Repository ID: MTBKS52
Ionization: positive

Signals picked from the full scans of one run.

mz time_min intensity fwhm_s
728.679 17.76 4.9e1 3
508.472 17.76 4.7e1 6
712.650 17.76 4.4e1 5
708.717 17.76 4.1e1 5
506.451 17.76 3.9e1 4
605.902 17.76 3.7e1 6
528.543 17.76 3.0e1 7
750.768 17.76 3.0e1 3
493.448 17.76 2.2e1 3
468.438 17.76 2.0e1 3
553.534 17.77 5.9e1 8
615.549 17.77 5.5e1 4
657.592 17.77 5.4e1 3
599.511 17.77 5.3e1 7
744.723 17.77 5.2e1 10
711.641 17.77 4.1e1 4
519.452 17.77 3.7e1 5
494.459 17.77 3.6e1 10
677.656 17.78 6.5e1 12
510.494 17.78 6.4e1 4
718.697 17.78 5.5e1 5
613.533 17.78 4.6e1 6
535.488 17.78 4.6e1 3
870.743 17.78 3.8e1 4
530.832 17.78 1.9e1 3
546.493 17.78 5.4e1 3
685.624 17.78 4.6e1 5
627.549 17.78 4.3e1 4
545.474 17.78 3.1e1 5
480.441 17.78 3.0e1 6
517.442 17.78 2.1e1 2
670.604 17.79 6.6e1 6
691.659 17.79 4.9e1 4
527.852 17.79 3.6e1 3
505.442 17.79 2.4e1 4
313.894 17.82 5.1e1 3
261.871 17.82 5.0e1 4
103.504 17.82 4.6e1 2
137.963 17.83 6.2e1 4
178.991 17.83 4.3e1 4
108.962 17.83 2.4e1 4
126.963 17.83 5.3e1 7
271.881 17.84 6.5e1 3
259.883 17.84 5.3e1 4
246.858 17.84 4.5e1 4
420.778 17.85 5.0e1 4
284.895 17.86 2.5e1 4
362.778 17.86 2.2e1 3
169.976 17.87 6.1e1 10
254.909 17.87 6.1e1 4
117.935 17.87 3.2e1 4
458.724 17.87 2.4e1 3
341.901 17.87 1.6e1 3
163.988 17.88 3.1e1 5
103.952 17.88 9.1e0 4
133.927 17.89 4.1e1 3
377.770 17.89 1.6e1 3
498.678 17.89 1.3e1 4
358.804 17.90 3.9e1 4
102.505 17.90 1.1e1 4
156.963 17.91 5.8e1 8
406.781 17.91 1.6e1 4
453.779 17.92 5.4e1 2
246.863 17.92 4.2e1 7
262.857 17.92 3.0e1 4
410.768 17.92 2.2e1 5
408.779 17.93 4.6e1 3
287.881 17.93 4.5e1 5
155.981 17.93 2.6e1 6
122.962 17.93 1.5e1 4
187.957 17.94 1.9e1 4
570.677 17.94 1.6e1 7
124.962 17.94 1.3e1 2
110.518 17.94 3.4e1 14
117.933 17.94 2.6e1 8
125.469 17.95 2.2e1 4
185.913 17.95 2.2e1 5
538.686 17.95 1.3e1 4
595.677 17.95 8.1e0 5
210.920 17.96 5.9e1 10
133.968 17.96 2.2e1 7
408.785 17.96 1.8e1 3
225.897 17.96 1.5e1 4
305.867 17.97 5.6e1 9
165.444 17.97 3.2e1 3
412.749 17.97 2.2e1 7
194.916 17.97 1.7e1 6
206.430 17.97 1.7e1 7
468.766 17.97 1.5e1 4
387.820 17.98 2.4e1 5
152.989 17.98 2.0e1 4
547.737 17.98 1.4e1 4
103.956 17.98 1.4e1 5
148.469 17.98 1.3e1 6
147.965 17.99 6.5e1 13
185.957 17.99 5.0e1 10
635.657 17.99 1.3e1 5
169.979 18.00 4.1e1 7
146.973 18.00 2.5e1 4
191.924 18.00 1.8e1 6
261.899 18.00 1.6e1 4
241.387 18.00 1.5e1 5
325.335 18.00 1.0e1 3
338.837 18.00 5.5e1 5
184.969 18.00 3.1e1 8
176.973 18.00 1.2e1 8
462.713 18.00 1.2e1 4
112.955 18.01 5.6e1 11
165.446 18.01 4.5e1 2
145.983 18.01 1.7e1 3
133.925 18.01 1.0e1 3
308.847 18.02 1.5e1 3
127.961 18.02 1.2e1 5
452.773 18.02 1.0e1 4
293.844 18.03 5.3e1 9
303.881 18.03 4.3e1 5
236.940 18.03 2.9e1 5
578.660 18.03 2.9e1 6
139.964 18.04 4.9e1 9
144.934 18.04 1.9e1 6
134.472 18.04 1.8e1 7
195.921 18.04 1.6e1 5
127.451 18.04 1.2e1 5
340.841 18.04 9.1e0 4
494.701 18.04 8.8e0 4
310.843 18.05 5.8e1 15
125.466 18.05 2.8e1 7
654.624 18.05 1.8e1 7
369.749 18.05 1.5e1 3
224.902 18.05 1.1e1 4
166.448 18.05 1.1e1 6
361.781 18.05 1.1e1 5
111.515 18.05 8.1e0 4
115.963 18.05 3.8e1 5
385.815 18.06 5.6e1 3
410.766 18.06 3.5e1 7
146.976 18.06 1.8e1 4
304.883 18.06 1.7e1 4
466.715 18.07 1.4e1 4
100.011 18.07 8.1e0 3
414.741 18.08 6.1e1 14
144.930 18.08 2.2e1 10
490.720 18.08 1.9e1 4
185.914 18.08 1.8e1 5
301.834 18.08 1.3e1 4
174.449 18.09 1.3e1 4
317.331 18.09 9.8e0 7
230.891 18.10 1.6e1 4
125.968 18.10 1.2e1 7
416.743 18.10 1.1e1 5
144.983 18.10 2.3e1 4
153.942 18.10 1.7e1 7
451.763 18.11 2.0e1 6
301.834 18.11 1.3e1 4
158.000 18.11 8.1e0 6
453.770 18.12 1.4e1 7
248.858 18.12 1.3e1 5
133.971 18.12 1.1e1 5
242.882 18.12 1.1e1 3
475.743 18.12 8.3e0 7
338.837 18.13 5.2e1 6
112.015 18.13 2.0e1 8
256.885 18.13 1.7e1 4
151.949 18.13 1.0e1 6
104.953 18.13 7.9e0 9
459.775 18.13 7.4e0 4
115.966 18.14 4.6e1 8
194.917 18.14 1.0e1 3
406.782 18.14 9.1e0 9
287.884 18.15 5.7e1 8
415.755 18.15 1.7e1 6
293.840 18.16 6.3e1 5
165.447 18.16 3.5e1 6
171.988 18.16 2.5e1 3
143.957 18.16 4.6e1 4
241.884 18.16 2.9e1 4
363.786 18.16 2.2e1 8
134.470 18.16 1.2e1 5
304.871 18.17 2.4e1 3
183.979 18.17 1.5e1 5
263.859 18.18 3.3e1 6
146.985 18.18 1.2e1 3
186.957 18.19 6.3e1 4
110.518 18.19 9.8e0 6
108.959 18.20 1.0e1 6
361.784 18.20 8.1e0 5
125.968 18.21 1.2e1 5
254.862 18.21 8.1e0 4
101.965 18.21 7.2e0 4
264.862 18.21 1.4e1 3
210.918 18.22 1.7e1 6
159.966 18.23 5.5e1 12
420.770 18.23 7.4e0 4
115.966 18.24 3.2e1 11
111.018 18.24 2.4e1 9
276.883 18.25 1.7e1 5
206.919 18.25 9.1e0 4
182.978 18.26 5.2e1 4
153.940 18.26 1.5e1 7
259.877 18.27 2.0e1 6
